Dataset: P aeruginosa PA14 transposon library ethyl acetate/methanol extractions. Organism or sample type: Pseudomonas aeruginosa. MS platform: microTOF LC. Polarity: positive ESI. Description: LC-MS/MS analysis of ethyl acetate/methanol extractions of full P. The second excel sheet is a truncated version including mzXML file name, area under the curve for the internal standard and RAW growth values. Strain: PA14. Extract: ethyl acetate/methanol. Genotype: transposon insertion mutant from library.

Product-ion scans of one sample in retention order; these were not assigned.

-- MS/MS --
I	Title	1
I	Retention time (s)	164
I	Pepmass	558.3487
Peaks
362.1987/2.7 | 361.1955/19.0 | 360.1937/100.0 |
327.2120/4.5 | 326.2140/3.7 | 264.1434/19.8 |
263.1403/72.1 | 229.1473/3.3 | 213.1287/2.8 |
199.1417/3.7 | 195.1125/3.5 | 171.1512/4.8 |
167.1144/4.5 | 70.0698/4.2

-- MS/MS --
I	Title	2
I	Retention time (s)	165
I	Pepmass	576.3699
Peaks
461.2911/19.0 | 327.2027/15.4 | 326.2035/33.1 |
263.1547/11.1 | 252.1565/24.4 | 251.1550/61.8 |
245.1394/13.5 | 229.1461/17.6 | 223.1570/53.9 |
212.1453/16.5 | 211.1456/100.0 | 184.1545/16.3 |
183.1500/56.3 | 178.1384/18.2 | 130.0511/11.7 |
116.0732/19.5 | 110.0732/32.3 | 95.0625/10.0

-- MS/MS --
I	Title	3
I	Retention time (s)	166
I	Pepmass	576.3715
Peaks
555.2332/12.8 | 433.2876/16.5 | 327.2065/19.2 |
326.2149/58.6 | 324.2221/23.9 | 253.0591/12.5 |
252.1474/17.2 | 251.1521/84.2 | 245.1321/19.5 |
229.1512/22.9 | 224.1577/18.9 | 223.1564/100.0 |
211.1460/81.5 | 183.1485/71.7 | 178.1360/36.4 |
116.0709/13.1 | 111.0786/21.5 | 110.0741/82.8

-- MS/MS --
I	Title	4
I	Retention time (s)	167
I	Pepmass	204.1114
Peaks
202.1260/34.9 | 189.0864/3.5 | 186.0885/2.8 |
177.0742/3.5 | 176.0787/4.5 | 172.0785/22.2 |
163.0952/6.0 | 162.0540/7.5 | 161.0666/4.1 |
160.0781/7.0 | 159.0698/100.0 | 158.0590/5.8 |
148.0733/6.1 | 145.0486/4.1 | 130.0651/23.8 |
118.0639/5.1 | 116.0572/5.5

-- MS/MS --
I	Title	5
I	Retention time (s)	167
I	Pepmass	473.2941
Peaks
376.2184/8.6 | 360.1830/11.6 | 311.3600/9.4 |
291.1285/8.3 | 265.1550/8.6 | 247.0433/18.3 |
245.1281/16.4 | 233.1681/8.6 | 230.1590/17.2 |
229.1562/100.0 | 219.1541/8.3 | 217.1343/35.7 |
212.1249/9.1 | 203.1066/8.9 | 183.1561/11.0 |
174.1096/8.6 | 155.0964/9.4 | 70.0661/16.9

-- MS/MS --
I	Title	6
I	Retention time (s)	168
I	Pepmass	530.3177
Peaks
384.2320/3.1 | 383.2276/12.1 | 302.1476/2.3 |
287.1778/2.2 | 286.1790/8.6 | 284.1403/3.8 |
252.1349/2.5 | 245.1304/6.7 | 230.1588/14.4 |
229.1557/100.0 | 218.1361/2.7 | 217.1338/7.8 |
183.1501/3.5 | 155.0828/28.8 | 127.0878/15.5 |
120.0838/7.1 | 70.0665/2.2

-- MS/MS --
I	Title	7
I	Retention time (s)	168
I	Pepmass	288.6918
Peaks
286.2010/11.3 | 251.1496/14.0 | 224.1629/10.2 |
223.1553/88.5 | 206.1309/24.8 | 181.1087/10.9 |
180.1407/7.1 | 179.1375/11.9 | 178.1354/63.0 |
155.0884/11.9 | 151.1215/7.3 | 149.1082/7.5 |
116.0680/9.4 | 111.0764/26.3 | 110.0734/100.0 |
93.0439/7.9 | 86.0936/9.8 | 70.0672/11.7

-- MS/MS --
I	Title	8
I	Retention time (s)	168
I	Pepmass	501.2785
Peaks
415.1959/13.7 | 399.2010/19.4 | 365.2218/16.3 |
337.2238/40.4 | 302.1501/15.3 | 301.1893/15.0 |
261.1231/34.4 | 245.1339/27.0 | 240.1704/26.4 |
233.1252/19.7 | 230.1137/100.0 | 229.0974/47.7 |
217.1363/20.7 | 213.0889/54.9 | 184.0819/19.4 |
183.1490/43.8 | 155.0837/29.0 | 136.0797/40.4

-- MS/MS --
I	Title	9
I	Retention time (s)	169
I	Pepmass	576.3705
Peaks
433.2863/12.0 | 393.1949/8.2 | 377.2079/8.2 |
327.2191/7.8 | 326.2008/37.5 | 251.1502/100.0 |
244.0912/7.6 | 239.1217/9.3 | 229.1566/14.0 |
223.1560/97.3 | 211.1449/70.0 | 207.1231/7.3 |
206.1376/12.2 | 183.1526/28.7 | 178.1328/16.4 |
161.1151/8.4 | 116.0709/10.0 | 110.0709/23.6

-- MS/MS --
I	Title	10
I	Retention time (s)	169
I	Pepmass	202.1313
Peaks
200.1018/7.5 | 187.0671/6.6 | 185.0847/6.2 |
175.0612/6.4 | 172.0751/5.5 | 162.0531/7.1 |
160.0733/16.6 | 159.0690/100.0 | 158.0600/12.1 |
157.0792/7.7 | 154.0662/6.2 | 132.0796/7.3 |
131.0706/6.4 | 130.0652/18.8 | 120.0459/5.5 |
117.0687/6.4 | 115.0568/6.0 | 68.0148/6.6

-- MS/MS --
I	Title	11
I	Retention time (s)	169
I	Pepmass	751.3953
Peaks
639.0416/12.9 | 537.1491/14.0 | 530.2902/14.0 |
490.2477/15.0 | 489.2312/100.0 | 392.1684/17.1 |
360.1938/12.6 | 326.1714/41.6 | 263.1412/88.8 |
261.1277/18.9 | 245.1671/12.6 | 233.1337/35.7 |
229.1281/12.9 | 197.1287/17.5 | 169.1349/28.0 |
166.0849/37.1 | 137.0778/12.2 | 136.0871/13.6

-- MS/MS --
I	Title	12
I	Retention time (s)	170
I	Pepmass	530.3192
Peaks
383.2296/3.2 | 302.1509/5.9 | 285.1484/2.4 |
284.1422/7.0 | 274.1548/4.3 | 245.1299/2.7 |
230.1575/9.1 | 229.1567/100.0 | 217.1356/4.5 |
183.1487/2.1 | 155.0838/20.1 | 127.0890/18.7 |
120.0831/4.4 | 70.0677/3.9

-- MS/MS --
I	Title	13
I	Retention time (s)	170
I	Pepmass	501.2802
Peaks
399.2026/13.5 | 365.2145/13.3 | 337.2257/38.7 |
329.1867/11.9 | 301.1945/10.6 | 261.1242/23.8 |
252.1331/19.7 | 245.1346/16.1 | 240.1708/21.4 |
233.1296/32.0 | 230.1162/100.0 | 217.1334/31.2 |
213.0879/29.0 | 183.1515/27.4 | 155.0805/44.3 |
136.0768/17.6 | 133.0628/15.9 | 70.0684/15.4

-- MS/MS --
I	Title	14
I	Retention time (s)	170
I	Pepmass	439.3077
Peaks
389.2200/8.9 | 327.2104/11.7 | 326.2098/59.7 |
320.1607/13.8 | 231.1628/7.4 | 230.1568/28.9 |
229.1551/100.0 | 226.1537/17.3 | 216.1118/8.9 |
213.1231/7.3 | 211.1483/10.8 | 207.0775/5.9 |
195.1114/13.3 | 183.1498/20.2 | 133.0631/6.8 |
129.1007/16.7 | 71.0708/5.6 | 70.0643/6.5

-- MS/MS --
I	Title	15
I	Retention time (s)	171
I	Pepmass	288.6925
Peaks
286.1858/5.6 | 251.1521/13.6 | 223.1588/53.0 |
206.1338/11.1 | 200.0931/5.3 | 185.0813/5.8 |
183.0917/6.1 | 178.1385/47.7 | 167.0590/5.1 |
161.0991/5.8 | 145.0487/5.8 | 135.0779/5.8 |
116.0710/13.0 | 110.0743/100.0 | 95.0641/13.6 |
93.0446/7.5 | 86.0996/6.5 | 83.0634/6.1

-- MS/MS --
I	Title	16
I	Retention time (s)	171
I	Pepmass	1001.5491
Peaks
772.4115/18.9 | 595.3320/18.1 | 594.3257/100.0 |
505.2443/16.7 | 408.1883/15.3 | 366.2353/22.1 |
365.2177/77.4 | 337.2222/98.1 | 301.1873/17.5 |
269.1664/19.0 | 261.1261/24.1 | 252.1357/41.6 |
245.1313/27.2 | 233.1298/24.1 | 230.1151/63.2 |
211.1405/16.2 | 183.1496/26.6 | 120.0818/15.6

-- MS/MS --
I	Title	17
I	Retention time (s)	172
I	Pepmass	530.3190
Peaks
376.2234/2.0 | 302.1532/3.2 | 284.1411/6.3 |
274.1540/2.5 | 230.1596/9.8 | 229.1575/100.0 |
217.1337/2.7 | 183.1505/2.7 | 156.0856/2.5 |
155.0838/22.3 | 127.0888/18.5 | 120.0837/3.5

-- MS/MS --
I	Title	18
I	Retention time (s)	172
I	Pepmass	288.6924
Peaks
264.0769/7.8 | 251.1503/25.4 | 234.1314/9.9 |
223.1557/42.4 | 217.1364/8.2 | 211.1422/8.0 |
206.1348/7.8 | 178.1354/37.6 | 163.0628/8.0 |
160.0652/8.8 | 147.0746/7.1 | 143.0216/9.0 |
116.0728/18.7 | 111.0749/10.3 | 110.0726/100.0 |
95.0625/29.8 | 86.0989/10.5 | 70.0696/7.4

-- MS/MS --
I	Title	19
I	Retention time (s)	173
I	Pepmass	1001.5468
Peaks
595.3370/16.5 | 594.3228/81.6 | 562.2613/13.4 |
484.2813/15.8 | 408.1930/30.8 | 390.1789/16.5 |
365.2155/70.1 | 338.2327/25.2 | 337.2246/100.0 |
261.1298/12.6 | 252.1327/25.7 | 245.1271/12.9 |
233.1286/19.2 | 231.1186/16.8 | 230.1163/77.9 |
183.1500/54.2 | 155.0863/40.5 | 136.0738/16.5

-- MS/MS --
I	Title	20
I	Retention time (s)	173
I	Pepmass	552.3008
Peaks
461.3098/12.4 | 440.1896/17.7 | 439.1981/100.0 |
438.1965/11.7 | 404.2172/11.3 | 346.2060/12.0 |
342.1452/35.7 | 328.1133/13.1 | 322.1025/12.0 |
306.1177/17.7 | 289.1342/11.3 | 267.1175/12.4 |
244.1255/14.8 | 229.1574/57.6 | 211.1424/24.0 |
195.0730/16.3 | 185.1717/11.7 | 183.1526/26.1

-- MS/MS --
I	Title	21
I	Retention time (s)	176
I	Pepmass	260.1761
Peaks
243.1514/29.8 | 200.1018/12.8 | 198.0831/14.4 |
188.0668/15.4 | 187.0670/18.5 | 186.0934/56.9 |
184.0801/25.6 | 176.0670/25.6 | 175.0645/100.0 |
172.0717/27.2 | 162.0548/16.4 | 159.0691/92.3 |
158.0585/33.3 | 147.0695/15.4 | 146.0635/12.3 |
144.0446/14.9 | 133.0556/18.0 | 117.0618/13.3

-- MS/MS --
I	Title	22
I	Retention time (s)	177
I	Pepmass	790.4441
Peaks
651.8829/6.6 | 530.2944/14.8 | 506.2533/5.7 |
408.1919/7.6 | 390.1828/8.3 | 384.2328/23.2 |
383.2288/100.0 | 342.1786/5.9 | 286.1744/34.2 |
261.1221/20.9 | 245.1301/8.0 | 240.1774/6.2 |
233.1251/7.7 | 230.1571/5.7 | 229.1563/64.9 |
217.1330/21.8 | 155.0854/12.7 | 136.0779/11.4

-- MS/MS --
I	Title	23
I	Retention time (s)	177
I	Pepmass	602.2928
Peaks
360.1978/12.5 | 340.1313/31.7 | 326.1989/6.1 |
312.1485/6.3 | 269.0822/7.3 | 265.0926/6.6 |
263.1348/33.3 | 246.1372/9.7 | 245.1280/47.9 |
243.0802/12.0 | 227.1038/8.9 | 226.1206/8.4 |
218.1376/30.6 | 217.1360/100.0 | 215.0791/25.9 |
167.0854/19.3 | 116.0723/17.0 | 70.0689/10.0

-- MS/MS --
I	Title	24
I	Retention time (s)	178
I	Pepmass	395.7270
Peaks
371.2079/12.9 | 302.1416/21.3 | 290.1447/22.6 |
286.1831/19.2 | 261.1229/40.8 | 257.1154/18.8 |
245.1330/33.4 | 233.1296/43.9 | 230.1655/15.0 |
229.1510/64.1 | 217.1326/100.0 | 203.1244/12.2 |
197.1283/30.0 | 155.0803/17.8 | 136.0765/58.5 |
127.0878/19.2 | 120.0832/55.0 | 70.0671/38.3

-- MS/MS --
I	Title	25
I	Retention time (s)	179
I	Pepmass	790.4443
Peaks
628.3525/7.5 | 627.3401/9.2 | 530.2936/12.2 |
505.2461/8.0 | 408.1918/15.3 | 384.2322/36.2 |
383.2296/100.0 | 365.2218/7.1 | 286.1776/29.2 |
270.1454/6.6 | 262.1288/6.5 | 261.1230/32.1 |
245.1333/10.1 | 233.1306/34.6 | 230.1556/7.1 |
229.1532/54.6 | 155.0829/11.9 | 136.0763/11.0

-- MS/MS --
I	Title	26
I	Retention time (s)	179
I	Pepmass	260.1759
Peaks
213.1470/8.3 | 212.1070/9.9 | 188.0694/12.5 |
187.1018/8.6 | 186.0918/17.2 | 184.0800/39.6 |
183.0696/8.9 | 176.0745/11.9 | 175.0637/100.0 |
163.0589/8.9 | 159.0705/22.1 | 158.0700/15.5 |
147.0740/9.2 | 143.8227/10.2 | 133.0555/7.9 |
130.0654/10.2 | 120.0508/11.6 | 103.0472/9.6

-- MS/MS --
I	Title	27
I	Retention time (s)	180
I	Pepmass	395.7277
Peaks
362.1766/15.6 | 262.1256/20.6 | 261.1235/100.0 |
257.1374/17.9 | 246.1349/17.2 | 245.1322/63.0 |
233.1291/64.5 | 230.1589/28.6 | 229.1557/21.8 |
218.1359/29.4 | 217.1365/92.0 | 155.0816/18.3 |
136.0774/77.5 | 132.0838/16.8 | 127.0930/34.7 |
121.0816/17.2 | 120.0837/16.0 | 70.0667/86.6

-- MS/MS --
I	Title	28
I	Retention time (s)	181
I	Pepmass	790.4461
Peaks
562.2721/4.2 | 531.2987/4.5 | 530.2949/11.1 |
408.1969/8.0 | 384.2311/12.6 | 383.2306/100.0 |
365.2169/5.3 | 337.2280/6.2 | 286.1773/20.8 |
261.1249/18.2 | 252.1345/4.5 | 245.1321/6.5 |
234.1321/4.6 | 233.1301/18.7 | 229.1545/57.2 |
155.0844/14.9 | 136.0761/5.7 | 120.0855/6.5

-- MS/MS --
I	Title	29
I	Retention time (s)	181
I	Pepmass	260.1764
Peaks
243.1698/13.6 | 242.1571/11.1 | 228.1423/13.2 |
198.1140/10.7 | 188.0733/43.2 | 187.0931/24.7 |
186.0830/14.0 | 184.0714/23.9 | 176.0644/12.3 |
175.0653/100.0 | 172.0830/41.6 | 162.0548/38.3 |
160.0738/20.2 | 159.0695/30.5 | 158.0643/11.9 |
148.0732/15.6 | 146.0673/22.6 | 130.0654/23.9

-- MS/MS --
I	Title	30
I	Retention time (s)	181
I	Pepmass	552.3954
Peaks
454.1631/6.3 | 439.2882/7.7 | 358.1427/4.6 |
343.2403/4.6 | 326.1988/5.0 | 324.2274/11.5 |
306.2226/8.0 | 263.1347/4.4 | 255.1723/6.0 |
230.1567/8.4 | 229.1568/100.0 | 212.1420/6.9 |
211.1438/93.2 | 209.0538/4.7 | 184.1540/5.2 |
183.1513/25.9 | 182.1136/5.1 | 136.0796/7.3

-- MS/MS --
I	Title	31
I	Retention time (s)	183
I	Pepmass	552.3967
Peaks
439.3173/4.8 | 377.2078/3.1 | 359.1810/3.1 |
342.2453/5.9 | 324.2240/10.9 | 306.2195/5.7 |
237.0857/3.0 | 230.1577/10.4 | 229.1577/100.0 |
227.1806/3.1 | 211.1466/52.9 | 207.0771/4.1 |
184.1543/6.1 | 183.1515/24.4 | 147.0821/3.5 |
118.0846/2.9 | 112.0750/3.9 | 98.0624/3.0

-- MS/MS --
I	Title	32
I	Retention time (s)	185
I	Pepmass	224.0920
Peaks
208.0571/11.6 | 207.0550/35.0 | 197.0720/7.7 |
196.0859/5.9 | 181.0742/5.9 | 180.0646/11.6 |
179.0612/100.0 | 171.0574/5.4 | 170.0609/2.1 |
153.0466/4.6 | 152.0501/7.2

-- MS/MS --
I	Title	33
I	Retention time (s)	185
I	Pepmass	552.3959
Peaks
483.2905/5.1 | 439.2984/4.4 | 422.2722/3.4 |
413.6768/3.7 | 342.2391/12.1 | 327.0854/3.4 |
324.2295/15.8 | 302.1272/3.6 | 278.2171/5.7 |
262.0704/4.1 | 233.1255/6.1 | 230.1610/7.6 |
229.1554/100.0 | 212.1430/6.8 | 211.1435/70.4 |
183.1496/32.9 | 125.0694/4.0 | 87.1017/3.4

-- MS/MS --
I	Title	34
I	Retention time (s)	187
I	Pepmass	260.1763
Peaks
258.1502/7.2 | 198.0900/7.2 | 188.0724/21.6 |
186.0910/17.4 | 176.0735/6.8 | 175.0638/100.0 |
173.0821/6.9 | 172.0761/5.9 | 171.0948/5.4 |
162.0575/9.1 | 160.0687/4.7 | 159.0694/41.2 |
158.0584/7.8 | 147.0722/10.2 | 146.0593/9.4 |
144.0445/4.7 | 134.0573/4.6 | 133.0555/7.1

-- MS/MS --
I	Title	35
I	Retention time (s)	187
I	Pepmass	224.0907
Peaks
208.0564/14.9 | 207.0571/70.5 | 197.0784/6.3 |
195.0843/4.7 | 181.0796/4.9 | 180.0678/12.4 |
179.0608/100.0 | 178.0290/12.8 | 177.0485/4.0 |
171.0531/9.5 | 170.9947/4.9 | 170.0542/13.3 |
154.0660/5.8 | 152.0508/14.0 | 150.0341/7.9 |
146.0634/4.0 | 120.0458/5.2 | 102.0339/4.0

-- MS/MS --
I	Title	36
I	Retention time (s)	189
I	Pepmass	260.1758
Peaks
258.1520/9.6 | 214.1218/9.0 | 189.0689/9.9 |
188.0696/24.7 | 186.0904/29.8 | 185.0761/11.4 |
176.0706/13.1 | 175.0642/67.2 | 173.0827/12.9 |
172.0743/18.5 | 162.0558/28.3 | 160.0720/16.5 |
159.0687/100.0 | 158.0596/24.3 | 148.0733/24.0 |
147.0673/24.9 | 146.0636/12.5 | 129.0716/9.6

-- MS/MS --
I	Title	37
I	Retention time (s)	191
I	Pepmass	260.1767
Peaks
242.1563/20.2 | 199.1020/7.4 | 198.1033/7.1 |
189.0729/6.5 | 188.0726/6.6 | 186.0861/22.0 |
184.0784/10.0 | 176.0743/9.8 | 175.0628/100.0 |
172.0772/21.1 | 162.0614/12.7 | 160.0764/13.7 |
159.0676/85.2 | 158.0614/26.5 | 147.0688/32.1 |
146.0568/6.1 | 144.0453/6.6 | 133.0554/7.7

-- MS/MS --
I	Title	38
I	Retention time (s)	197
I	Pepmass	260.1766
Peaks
258.1514/18.7 | 242.1568/9.1 | 214.1294/9.9 |
202.0900/7.0 | 189.0793/9.1 | 188.0747/16.5 |
186.0914/18.0 | 183.0641/7.8 | 175.0652/100.0 |
172.0728/16.2 | 162.0573/24.4 | 160.0757/6.5 |
159.0700/95.0 | 158.0611/29.2 | 156.0819/9.5 |
147.0691/30.5 | 146.0634/6.2 | 118.0637/6.4

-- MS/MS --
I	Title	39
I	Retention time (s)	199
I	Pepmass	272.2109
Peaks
270.1893/100.0 | 256.1302/10.0 | 212.1153/10.0 |
200.0385/10.0 | 198.0959/23.2 | 188.0627/9.6 |
185.0799/20.7 | 184.0755/29.5 | 183.0609/12.5 |
175.0610/13.7 | 172.0748/17.3 | 168.0794/13.3 |
162.0466/10.3 | 160.0695/16.6 | 159.0681/71.6 |
154.0659/12.2 | 147.0696/10.7 | 83.0690/12.2

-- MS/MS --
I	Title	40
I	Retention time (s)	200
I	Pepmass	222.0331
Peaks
209.0168/7.0 | 207.0648/26.6 | 205.0092/9.8 |
204.0065/4.8 | 197.0656/6.5 | 179.8497/6.0 |
179.0625/100.0 | 178.0251/7.5 | 177.0230/7.8 |
176.0209/12.8 | 167.0173/6.3 | 153.0471/6.8 |
152.0531/9.8 | 149.0053/7.5 | 132.0501/4.8 |
130.0435/5.8 | 105.0300/5.0

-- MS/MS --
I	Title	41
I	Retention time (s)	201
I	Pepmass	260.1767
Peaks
200.0834/8.3 | 190.0869/11.8 | 189.0757/6.8 |
188.0718/24.4 | 186.0934/22.3 | 184.0799/6.6 |
176.0678/18.3 | 175.0641/100.0 | 173.0798/9.9 |
172.0780/29.5 | 162.0563/30.6 | 160.0731/7.0 |
159.0677/93.5 | 158.0673/13.0 | 147.0649/12.5 |
146.0624/30.5 | 130.0718/9.4 | 118.0639/7.4

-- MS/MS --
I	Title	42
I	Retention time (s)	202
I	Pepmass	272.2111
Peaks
270.1849/100.0 | 256.1714/12.7 | 219.8813/15.6 |
202.1086/10.7 | 199.0856/15.9 | 198.0784/16.2 |
185.0878/17.2 | 184.0777/58.5 | 179.0560/11.4 |
176.0634/11.4 | 175.0768/12.0 | 173.0851/10.4 |
172.0756/20.1 | 170.0544/13.3 | 168.0820/23.1 |
167.0753/8.4 | 160.0699/18.2 | 159.0703/61.0

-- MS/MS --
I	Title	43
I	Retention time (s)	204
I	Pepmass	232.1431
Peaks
214.1253/7.0 | 187.0983/10.0 | 186.0938/59.6 |
184.0714/4.9 | 176.0661/9.2 | 175.0650/21.3 |
172.0742/17.1 | 163.0624/5.9 | 162.0545/23.9 |
161.0744/6.1 | 160.0689/23.0 | 159.0682/100.0 |
158.0607/22.1 | 147.0654/7.7 | 146.0686/5.8 |
130.0695/6.9 | 120.0458/8.3 | 116.0570/3.9

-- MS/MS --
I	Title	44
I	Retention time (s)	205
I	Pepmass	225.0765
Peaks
220.0887/2.0 | 209.0133/2.5 | 208.0628/7.6 |
207.0572/43.5 | 198.0779/3.1 | 197.0742/12.7 |
180.0633/22.5 | 179.0609/100.0 | 171.0529/2.1 |
170.0577/6.6 | 167.8998/2.0 | 154.0420/2.8 |
153.0428/2.7 | 152.0506/8.4 | 129.0424/2.2 |
117.9736/2.3

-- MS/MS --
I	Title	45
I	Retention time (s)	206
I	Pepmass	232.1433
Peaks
230.1876/9.9 | 230.1199/13.7 | 214.1251/16.3 |
212.0502/21.9 | 190.0865/17.6 | 189.0860/17.2 |
186.0916/36.5 | 175.0621/100.0 | 174.9967/5.6 |
173.0847/12.0 | 172.0715/9.9 | 159.0661/44.6 |
158.0630/26.6 | 147.0664/13.3 | 146.0597/11.6

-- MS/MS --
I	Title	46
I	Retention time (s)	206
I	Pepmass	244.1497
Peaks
216.1002/64.8 | 212.1097/39.1 | 199.1019/23.1 |
198.0937/25.0 | 196.0782/22.4 | 186.0863/33.3 |
185.0789/30.8 | 184.0712/22.4 | 183.0690/60.3 |
176.0652/27.6 | 175.0602/40.4 | 172.0760/71.2 |
162.0554/100.0 | 160.0706/52.6 | 159.0695/96.8 |
158.0690/23.7 | 156.0740/24.4 | 116.0501/22.4

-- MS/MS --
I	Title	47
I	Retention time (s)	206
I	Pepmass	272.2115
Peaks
270.1857/89.3 | 200.1105/8.5 | 186.0729/13.8 |
185.0828/32.9 | 184.0770/68.6 | 182.0962/8.1 |
180.0864/9.1 | 175.0631/12.5 | 173.0938/7.5 |
172.0797/72.1 | 170.0624/10.3 | 162.0531/10.3 |
160.0768/19.4 | 159.0682/100.0 | 158.0871/11.3 |
156.0819/8.5 | 101.0191/9.1 | 68.0147/10.7

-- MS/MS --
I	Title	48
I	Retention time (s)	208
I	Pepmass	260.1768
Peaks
200.1122/7.3 | 198.0870/4.1 | 189.0762/9.3 |
188.0718/17.6 | 186.0876/24.6 | 177.0739/3.7 |
176.0690/15.2 | 175.0636/100.0 | 173.0824/6.3 |
172.0774/23.6 | 163.0624/4.1 | 162.0561/21.5 |
160.0735/8.5 | 159.0699/67.7 | 158.0637/6.9 |
147.0683/18.9 | 146.0626/15.2 | 144.0457/5.8

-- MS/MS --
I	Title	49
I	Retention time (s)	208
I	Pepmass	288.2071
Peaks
286.1830/100.0 | 271.1982/33.2 | 270.1915/39.2 |
229.1349/11.7 | 202.1024/12.4 | 199.0981/18.8 |
198.0905/43.6 | 188.0720/21.1 | 185.0884/11.4 |
184.0722/28.5 | 183.0708/20.5 | 175.0636/55.0 |
173.0848/13.4 | 172.0789/30.2 | 159.0686/81.8 |
158.0599/19.1 | 146.0602/17.4 | 145.0560/18.8

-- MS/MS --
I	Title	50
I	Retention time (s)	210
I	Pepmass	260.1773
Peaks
202.0855/4.1 | 198.0914/5.9 | 189.0770/5.3 |
188.0708/12.1 | 187.0904/7.4 | 186.0914/25.1 |
184.0738/4.6 | 176.0639/11.3 | 175.0640/100.0 |
173.0821/6.0 | 172.0762/15.8 | 162.0555/24.3 |
160.0692/8.1 | 159.0690/75.5 | 158.0627/9.8 |
147.0676/19.1 | 146.0613/16.5 | 144.0457/11.1

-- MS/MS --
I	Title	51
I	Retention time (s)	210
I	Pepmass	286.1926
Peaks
270.1912/73.4 | 212.1057/46.1 | 211.0950/22.7 |
198.0934/69.5 | 197.0921/19.5 | 188.0724/19.5 |
187.0615/22.1 | 186.0644/50.0 | 185.0755/30.5 |
184.0765/81.8 | 176.0742/31.2 | 175.0623/59.1 |
174.0516/43.5 | 172.0743/42.9 | 168.1806/23.4 |
162.0555/100.0 | 160.0776/18.8 | 159.0688/83.1

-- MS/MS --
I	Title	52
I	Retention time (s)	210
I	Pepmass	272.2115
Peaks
270.1883/69.9 | 202.1260/5.4 | 199.0927/5.1 |
198.0975/12.9 | 188.0750/7.2 | 186.0909/11.4 |
185.0849/24.5 | 184.0801/50.9 | 176.0657/7.4 |
175.0634/9.4 | 173.0828/14.1 | 172.0752/23.9 |
168.0814/6.9 | 162.0526/6.0 | 160.0726/11.4 |
159.0681/100.0 | 145.0788/6.7 | 125.0693/6.0

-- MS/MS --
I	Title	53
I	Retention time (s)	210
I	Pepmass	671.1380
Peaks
456.1612/3.5 | 369.0316/3.3 | 350.0578/3.5 |
349.0411/10.9 | 348.0584/9.0 | 347.0486/100.0 |
304.0647/3.6 | 303.0526/8.4 | 286.1786/3.7 |
269.0813/5.2 | 249.0992/3.5 | 248.0942/3.1 |
247.0912/3.6 | 246.0022/22.1 | 243.0571/5.5 |
235.0969/3.1 | 177.0651/3.1 | 157.0788/3.3

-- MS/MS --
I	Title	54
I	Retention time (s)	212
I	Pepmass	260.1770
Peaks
258.1529/10.2 | 198.0968/9.0 | 189.0809/6.3 |
188.0730/20.8 | 186.0895/29.8 | 185.0760/7.9 |
184.0751/8.5 | 176.0681/18.8 | 175.0633/100.0 |
173.0831/8.0 | 172.0761/13.1 | 163.0597/6.3 |
162.0557/15.4 | 160.0786/11.1 | 159.0698/61.6 |
158.0576/9.9 | 147.0675/18.2 | 146.0596/17.5

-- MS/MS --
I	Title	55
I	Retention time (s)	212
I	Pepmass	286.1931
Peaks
270.1917/27.6 | 268.1703/11.5 | 214.1194/8.8 |
202.0894/10.6 | 200.0686/11.5 | 199.0968/13.7 |
198.0895/43.3 | 186.0923/32.2 | 185.0797/9.7 |
184.0765/41.1 | 183.0664/17.4 | 180.0715/12.4 |
175.0615/29.2 | 172.0763/22.1 | 162.0572/19.0 |
160.0682/11.3 | 159.0672/100.0 | 158.0565/16.3

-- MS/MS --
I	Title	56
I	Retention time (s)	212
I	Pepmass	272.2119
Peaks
270.1863/78.5 | 269.2484/7.0 | 229.0762/8.0 |
198.0908/11.0 | 188.0701/14.1 | 187.0970/7.0 |
186.0867/17.1 | 185.0809/44.0 | 184.0748/68.9 |
173.0784/14.5 | 172.0762/47.6 | 170.0587/11.9 |
168.0787/7.3 | 162.0542/6.8 | 159.0680/100.0 |
158.0595/11.0 | 148.1191/7.3 | 147.0660/6.8

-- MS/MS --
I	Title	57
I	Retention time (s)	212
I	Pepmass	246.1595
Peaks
244.1680/100.0 | 226.1624/6.7 | 186.0555/13.1 |
176.0570/12.2 | 175.0664/15.0 | 174.0499/8.1 |
173.0907/10.0 | 172.0767/8.6 | 170.8275/10.0 |
167.0745/8.3 | 166.0708/8.9 | 160.0708/21.1 |
159.0682/44.4 | 158.0546/15.6 | 156.0735/9.4 |
147.0660/14.2 | 146.0599/8.3 | 105.0362/8.3

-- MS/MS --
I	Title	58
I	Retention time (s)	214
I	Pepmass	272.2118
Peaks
270.1852/100.0 | 269.2276/6.8 | 198.0900/10.4 |
189.0593/7.0 | 188.0765/6.2 | 186.0849/15.5 |
185.0818/43.9 | 184.0758/41.5 | 175.0579/9.9 |
174.0624/13.1 | 173.0808/6.6 | 172.0784/24.8 |
168.0855/7.6 | 160.0754/18.2 | 159.0681/89.2 |
158.0571/12.9 | 121.0672/6.8 | 118.0772/6.4

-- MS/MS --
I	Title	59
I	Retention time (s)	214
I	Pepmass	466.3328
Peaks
413.2834/24.0 | 412.2816/78.5 | 348.1400/16.6 |
338.2585/35.0 | 337.2549/100.0 | 319.2410/61.1 |
309.2586/17.7 | 242.1674/16.3 | 239.1792/41.3 |
229.1632/17.3 | 227.1493/34.3 | 225.1667/16.6 |
213.1632/19.4 | 210.1354/17.7 | 209.1345/37.1 |
187.1181/18.4 | 171.1238/17.0 | 161.1306/17.3

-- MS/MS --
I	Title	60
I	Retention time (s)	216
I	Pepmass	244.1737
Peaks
240.0980/9.4 | 200.0654/9.0 | 188.0735/12.2 |
186.0604/9.2 | 185.0844/9.0 | 184.0784/27.6 |
177.0738/7.6 | 176.0616/13.3 | 175.0618/30.8 |
174.0630/9.4 | 173.0762/6.7 | 172.0771/20.7 |
168.0733/7.8 | 160.0719/8.7 | 159.0681/100.0 |
147.0685/23.4 | 146.0589/21.6 | 130.0597/16.6
